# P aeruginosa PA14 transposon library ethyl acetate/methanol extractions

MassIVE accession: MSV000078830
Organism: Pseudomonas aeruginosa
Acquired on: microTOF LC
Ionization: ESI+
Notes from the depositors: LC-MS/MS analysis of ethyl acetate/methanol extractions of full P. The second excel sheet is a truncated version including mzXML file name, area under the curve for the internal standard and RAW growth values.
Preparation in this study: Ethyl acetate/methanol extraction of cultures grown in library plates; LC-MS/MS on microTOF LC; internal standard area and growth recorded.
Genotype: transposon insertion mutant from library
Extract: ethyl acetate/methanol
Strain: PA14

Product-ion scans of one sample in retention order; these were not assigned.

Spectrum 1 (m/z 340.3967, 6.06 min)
m/z       Rel. Int.
340.393   1000
224.127   104
175.068   55
183.088   52
240.228   52
99.076    47
329.199   47
200.103   45
282.301   43
225.125   38
306.241   38
83.087    37
311.196   36
283.158   35

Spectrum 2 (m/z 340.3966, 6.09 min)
m/z       Rel. Int.
189.079   1000
232.128   878
188.064   829
225.154   829
203.172   756
240.228   732
241.059   732
237.143   707
333.248   585
210.006   512
283.255   512
231.158   463

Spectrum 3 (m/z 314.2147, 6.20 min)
m/z       Rel. Int.
175.058   1000
146.063   579
174.052   566
188.072   472
147.068   352
154.060   352
172.074   245
312.191   220
161.044   195
186.063   195
157.089   170
160.042   157
228.115   157
296.209   157

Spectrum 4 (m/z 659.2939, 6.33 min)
m/z       Rel. Int.
659.287   1000
277.131   73
393.078   51
253.101   49
157.041   46
391.157   45
331.111   43
437.275   41
341.007   38
482.268   38
394.827   37
213.111   35
301.143   35
431.245   35

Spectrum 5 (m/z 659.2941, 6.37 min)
m/z       Rel. Int.
659.287   1000
391.164   109
340.173   69
377.159   64
429.223   60
601.329   58
284.276   56
286.181   56
619.898   52
258.166   47
317.328   47
444.235   47
657.450   47
380.323   43

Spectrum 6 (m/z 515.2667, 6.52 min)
m/z       Rel. Int.
257.248   1000
515.260   688
239.237   427
142.939   243
363.168   232
258.245   196
456.312   174
202.119   167
187.164   156
275.256   156
344.169   152
89.059    138
130.089   134
85.098    130

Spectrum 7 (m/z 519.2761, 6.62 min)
m/z       Rel. Int.
363.171   1000
364.176   426
251.049   361
308.111   297
517.297   290
216.090   219
244.136   219
182.994   213
419.226   206
243.132   194
443.348   187
499.340   187
196.165   181
286.181   181

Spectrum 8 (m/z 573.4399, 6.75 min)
m/z       Rel. Int.
573.434   1000
246.122   108
314.212   95
470.996   92
205.074   79
398.254   79
186.050   77
313.174   77
227.134   74
258.165   71
260.176   71
280.184   69
285.760   69
346.182   69

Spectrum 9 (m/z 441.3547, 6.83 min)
m/z       Rel. Int.
441.353   1000
439.307   183
300.182   125
201.168   98
151.091   91
401.283   91
425.257   82
402.284   79
314.224   67
380.391   67
383.973   67
400.407   64
403.307   64
342.239   61

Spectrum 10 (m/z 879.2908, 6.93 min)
m/z       Rel. Int.
471.102   1000
473.099   685
172.114   618
472.105   331
116.054   71
475.097   63
474.099   54
429.288   44
221.122   42
173.116   41

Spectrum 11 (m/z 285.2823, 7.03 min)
m/z       Rel. Int.
186.055   1000
175.060   521
146.059   323
187.057   174
188.068   162
174.057   106
147.068   98
176.079   98
189.082   98
200.072   94
160.087   66
196.075   64
271.105   62
103.048   60

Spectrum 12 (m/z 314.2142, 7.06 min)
m/z       Rel. Int.
175.060   1000
312.193   595
174.053   421
176.066   390
186.050   272
154.012   246
188.071   200
94.059    190
159.068   174
189.070   169
132.044   164
146.061   164
147.068   159
157.112   149

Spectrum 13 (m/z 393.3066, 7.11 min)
m/z       Rel. Int.
149.023   1000
393.301   496
150.028   203
281.167   135
83.087    132
219.212   128
248.166   117
211.152   105
268.195   98
341.321   98
391.301   98
167.035   83
135.123   71
205.193   71

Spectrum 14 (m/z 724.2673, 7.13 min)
m/z       Rel. Int.
683.230   1000
685.233   477
684.233   344
667.198   169
415.107   134
686.231   122
260.167   96
721.362   81
241.197   77
687.201   74
242.198   69
332.225   62
629.169   59
701.240   56

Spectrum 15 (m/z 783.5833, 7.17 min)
m/z       Rel. Int.
393.296   1000
413.266   815
414.267   244
391.279   213
394.300   193
301.141   134

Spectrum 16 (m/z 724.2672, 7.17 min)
m/z       Rel. Int.
683.229   1000
685.227   353
684.236   350
359.048   243
667.211   150
361.044   108
399.074   99
686.242   86
417.109   79
286.177   73
377.055   70
669.201   70
415.102   68
403.102   63

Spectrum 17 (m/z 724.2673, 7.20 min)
m/z       Rel. Int.
683.228   1000
684.229   456
685.227   323
667.207   208
686.240   122
415.109   79
669.202   77
670.206   75
627.160   64
333.026   61
359.049   60
668.198   57
330.278   55
433.123   49

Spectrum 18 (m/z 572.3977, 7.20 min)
m/z       Rel. Int.
400.245   1000
266.141   973
248.124   885
460.260   874
202.124   672
220.133   557
512.366   497
288.120   350
348.146   350
465.221   344
267.142   317
401.278   311
116.056   279
232.127   279

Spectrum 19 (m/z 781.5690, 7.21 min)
m/z       Rel. Int.
413.265   1000
391.279   729
392.284   214
414.266   207
393.296   162
301.140   95
777.575   80
778.583   76
189.018   59
415.272   50
442.324   47

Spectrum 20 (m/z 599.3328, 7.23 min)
m/z       Rel. Int.
599.326   1000
260.163   461
261.168   54
597.500   25
286.183   20
288.188   19

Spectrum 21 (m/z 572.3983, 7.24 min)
m/z       Rel. Int.
572.390   1000
266.139   389
460.267   313
248.126   228
400.250   170
512.366   142
202.121   92
288.119   80
286.180   69
230.119   66
289.205   60
322.927   56
187.095   52
249.130   52

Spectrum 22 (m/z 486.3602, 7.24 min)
m/z       Rel. Int.
486.355   1000
374.228   776
483.367   193
375.236   191
484.375   163
262.105   155
383.286   155
377.199   138
265.073   127
266.289   102
264.782   91
390.256   88
137.094   83
222.128   80

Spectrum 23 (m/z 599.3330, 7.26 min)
m/z       Rel. Int.
599.326   1000
260.169   74
287.184   13
261.162   12
597.413   12
466.219   10
350.394   10
526.886   9
579.384   9
195.122   8
235.050   8
516.332   8
119.079   8
540.255   7

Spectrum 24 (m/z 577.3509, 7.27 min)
m/z       Rel. Int.
505.292   1000
449.225   946
465.223   602
393.161   464
506.291   378
521.286   269
337.100   266
259.052   249
353.085   186
466.233   181
315.113   175
409.151   172
338.095   152
450.231   143

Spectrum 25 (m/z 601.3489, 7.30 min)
m/z       Rel. Int.
601.341   1000
599.325   74
235.054   17
309.118   17
261.167   16
288.193   11
219.184   10
260.171   9
582.595   9
348.285   8
187.112   8
371.228   7
314.201   7
81.032    7

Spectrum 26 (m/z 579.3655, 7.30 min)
m/z       Rel. Int.
449.227   1000
505.283   877
393.162   486
506.287   332
337.096   165
450.224   147
507.294   141
409.154   92
576.381   80
282.280   69
577.371   67
394.163   63
259.042   61
335.241   61

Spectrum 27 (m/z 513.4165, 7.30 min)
m/z       Rel. Int.
513.409   1000
510.310   96
511.323   50
496.481   43
122.108   32
327.294   32
457.316   32
288.200   30
211.088   29
346.989   28
429.315   27
476.393   27
471.094   25
507.937   25

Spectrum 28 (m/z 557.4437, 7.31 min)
m/z       Rel. Int.
557.436   1000
357.227   46
304.204   43
289.273   42
187.121   38
290.217   38
218.119   37
371.855   37
457.265   37
212.135   34
529.464   34
262.165   33
284.168   33
231.099   32

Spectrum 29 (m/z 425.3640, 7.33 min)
m/z       Rel. Int.
146.983   1000
423.336   1000
173.078   935
228.269   871
257.153   871
279.204   871
311.305   710
135.116   678
159.068   645
423.186   645
149.131   613
410.146   613

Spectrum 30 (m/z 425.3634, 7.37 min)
m/z       Rel. Int.
425.362   1000
423.322   344
407.290   53
137.132   36
340.350   32
241.179   23
212.146   22
333.331   20
408.300   20
303.306   16
351.254   16

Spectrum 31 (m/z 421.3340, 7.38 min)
m/z       Rel. Int.
421.340   1000
149.021   456
407.302   333
150.029   245
336.247   152
374.294   135
419.311   135
98.988    131
271.243   131
379.343   127
166.074   110
265.251   110
300.150   110
163.146   105

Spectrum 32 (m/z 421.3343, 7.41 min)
m/z       Rel. Int.
149.023   1000
407.291   904
421.333   558
391.297   471
419.293   442
145.096   423
399.031   423
281.232   365
159.076   346
376.281   346
177.161   336
176.144   317
296.187   317
333.202   289

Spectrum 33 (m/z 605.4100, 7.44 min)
m/z       Rel. Int.
605.404   1000
225.074   589
545.372   178
161.058   165
433.251   142
207.063   140
494.277   139
449.226   121
179.070   102
321.129   93
226.082   87
493.287   86
602.454   80
603.435   79

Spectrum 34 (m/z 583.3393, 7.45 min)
m/z       Rel. Int.
583.333   1000
541.320   106
497.276   75
441.215   60
225.079   51
90.976    49
197.071   49
581.528   41
161.059   39
442.213   39
581.399   39
168.091   34
270.182   33
162.129   32

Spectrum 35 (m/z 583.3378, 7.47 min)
m/z       Rel. Int.
497.267   1000
540.325   808
539.327   635
72.091    442
541.331   375
385.347   346
441.215   336
581.251   336
246.132   317
334.272   308
286.186   298
499.318   289
287.194   279
498.277   260

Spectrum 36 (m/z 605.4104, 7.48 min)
m/z       Rel. Int.
225.074   1000
602.437   850
603.444   268
207.063   232
355.325   163
124.089   146
130.052   142
461.280   142
226.087   138
565.251   138
234.180   134
261.082   130
317.128   130
601.909   130

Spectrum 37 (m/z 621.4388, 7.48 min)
m/z       Rel. Int.
583.328   1000
573.347   746
619.380   683
223.088   666
104.073   619
496.289   619
109.100   476
149.100   476
495.411   460
495.288   397
185.129   381
286.180   381
372.185   381
458.014   381

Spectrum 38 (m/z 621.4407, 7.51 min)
m/z       Rel. Int.
621.433   1000
619.379   134
581.379   94
286.255   83
225.073   67
466.277   67
122.099   65
495.295   61
619.533   58
583.306   54
179.100   52
568.176   48
175.130   46
450.259   46

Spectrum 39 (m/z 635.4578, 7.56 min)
m/z       Rel. Int.
635.451   1000
509.309   100
286.191   54
274.168   45
215.116   41
569.302   39
239.152   38
342.279   36
150.114   35
363.239   34
582.487   33
275.162   30
174.987   26
311.225   25

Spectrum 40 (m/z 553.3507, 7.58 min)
m/z       Rel. Int.
550.622   1000
497.275   875
551.623   496
498.288   267
298.349   219
441.217   163
260.176   88
299.331   75
120.040   71
408.932   67
288.192   58
301.198   58
85.098    56
286.179   56

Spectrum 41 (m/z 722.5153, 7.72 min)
m/z       Rel. Int.
685.439   1000
495.273   364
608.389   321
607.390   287
551.332   218
439.211   179
496.267   154
686.450   113
440.204   105
327.087   72
663.448   67
405.911   59
552.329   43

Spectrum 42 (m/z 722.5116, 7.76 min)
m/z       Rel. Int.
685.435   1000
607.386   453
495.261   437
608.389   425
439.197   350
551.325   256
686.420   195
663.454   185
440.208   171
552.316   146
496.260   120
664.464   120
383.140   87
609.422   70

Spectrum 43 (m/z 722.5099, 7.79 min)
m/z       Rel. Int.
685.433   1000
495.259   680
551.322   532
607.398   400
440.201   255
608.385   234
552.331   220
496.265   207
686.445   177
439.204   159
663.448   159
383.140   150
664.456   82
553.338   75

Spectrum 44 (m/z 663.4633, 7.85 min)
m/z       Rel. Int.
495.259   1000
551.324   925
439.198   471
552.323   388
383.137   350
496.262   336
607.377   315
440.204   163
327.080   121
608.398   112
384.138   109
331.305   62
585.178   61
363.162   55

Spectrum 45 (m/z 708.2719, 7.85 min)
m/z       Rel. Int.
667.229   1000
669.228   633
668.237   434
495.262   191
551.321   188
651.202   180
670.235   163
607.385   110
433.118   101
496.254   101
685.247   101
439.202   97
608.396   93
333.064   87

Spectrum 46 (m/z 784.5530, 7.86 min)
m/z       Rel. Int.
122.096   1000
123.093   151
124.087   113

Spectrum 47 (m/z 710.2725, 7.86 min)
m/z       Rel. Int.
667.232   1000
669.232   540
668.240   303
495.258   198
651.200   178
551.318   151
607.388   138
433.114   114
670.226   114
383.079   111
439.203   109
333.054   102
496.263   90
317.034   78

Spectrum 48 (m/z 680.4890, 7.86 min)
m/z       Rel. Int.
495.256   1000
607.386   495
439.204   416
551.323   401
496.267   214
552.323   203
663.451   110
383.147   95
497.260   89
608.384   89
440.201   68
384.138   51
357.212   48
260.154   47

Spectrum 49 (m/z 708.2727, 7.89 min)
m/z       Rel. Int.
667.232   1000
669.235   512
607.382   403
551.320   372
495.259   354
663.453   292
608.386   275
668.244   254
496.271   220
439.191   190
670.224   154
651.201   147
664.460   140
383.104   83

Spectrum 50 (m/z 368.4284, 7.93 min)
m/z       Rel. Int.
368.423   1000
324.312   131
366.256   85
194.151   82
365.244   69

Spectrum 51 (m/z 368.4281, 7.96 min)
m/z       Rel. Int.
266.049   1000
226.126   960
324.363   960
283.191   920
185.129   880
366.320   840

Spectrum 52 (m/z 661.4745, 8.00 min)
m/z       Rel. Int.
661.465   1000
225.079   329
549.343   268
161.058   165
207.064   165
437.210   150
197.080   144
439.216   138
489.341   121
550.337   118
243.082   115
265.063   106
355.206   97
428.272   97

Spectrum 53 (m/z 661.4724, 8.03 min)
m/z       Rel. Int.
225.070   1000
489.319   379
549.331   186
207.059   180
601.438   180
659.487   168
179.071   153
603.452   144
405.831   132
550.338   126
495.264   123
658.532   117
377.199   114
129.986   111

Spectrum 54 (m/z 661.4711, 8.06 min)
m/z       Rel. Int.
225.074   1000
179.068   508
549.339   309
658.502   292
601.439   288
161.062   280
337.203   254
603.456   254
489.325   233
243.083   224
377.201   216
226.078   208
602.436   174
550.344   165

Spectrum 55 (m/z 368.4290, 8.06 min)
m/z       Rel. Int.
260.073   1000
149.131   756
366.367   707
282.214   512

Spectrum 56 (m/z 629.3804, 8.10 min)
m/z       Rel. Int.
488.346   1000
497.266   1000
567.278   1000
558.538   897
497.374   862
627.391   862
232.214   793
499.266   793
552.319   724
593.458   724
439.208   690
604.925   690

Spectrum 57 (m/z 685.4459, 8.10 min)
m/z       Rel. Int.
260.171   1000
655.413   565
73.046    484
359.011   484
122.095   451
443.359   435
616.328   419
525.392   403
479.261   387
274.177   371
417.079   371
552.333   371
311.280   339
251.055   323

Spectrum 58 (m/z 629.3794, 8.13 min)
m/z       Rel. Int.
629.375   1000
627.395   202
439.278   120
497.316   105
249.071   101
527.516   101
288.006   97
305.250   97
553.326   90
475.198   86
496.240   86
424.285   82
433.287   82
493.419   82

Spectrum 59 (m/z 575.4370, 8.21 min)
m/z       Rel. Int.
464.312   1000
463.299   554
351.174   495
121.097   349
372.161   349
94.065    291
537.412   262
109.100   252
573.404   243
535.404   223
498.427   214
383.098   204
416.429   204
572.453   194

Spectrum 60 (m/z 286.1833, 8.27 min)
m/z       Rel. Int.
286.182   1000
175.062   666
186.056   550
188.067   254
184.073   223
159.060   161
202.092   150
191.091   127
187.060   108
158.057   100
200.067   100
176.068   88
146.049   85
156.084   85

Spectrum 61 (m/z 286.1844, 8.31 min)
m/z       Rel. Int.
186.053   1000
175.059   594
176.063   215
188.073   215
190.079   195
187.059   171
226.116   142
174.065   138
147.068   118
161.068   118
94.059    114
203.171   114
189.079   110
159.076   106

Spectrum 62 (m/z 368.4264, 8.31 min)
m/z       Rel. Int.
368.425   1000
284.299   125
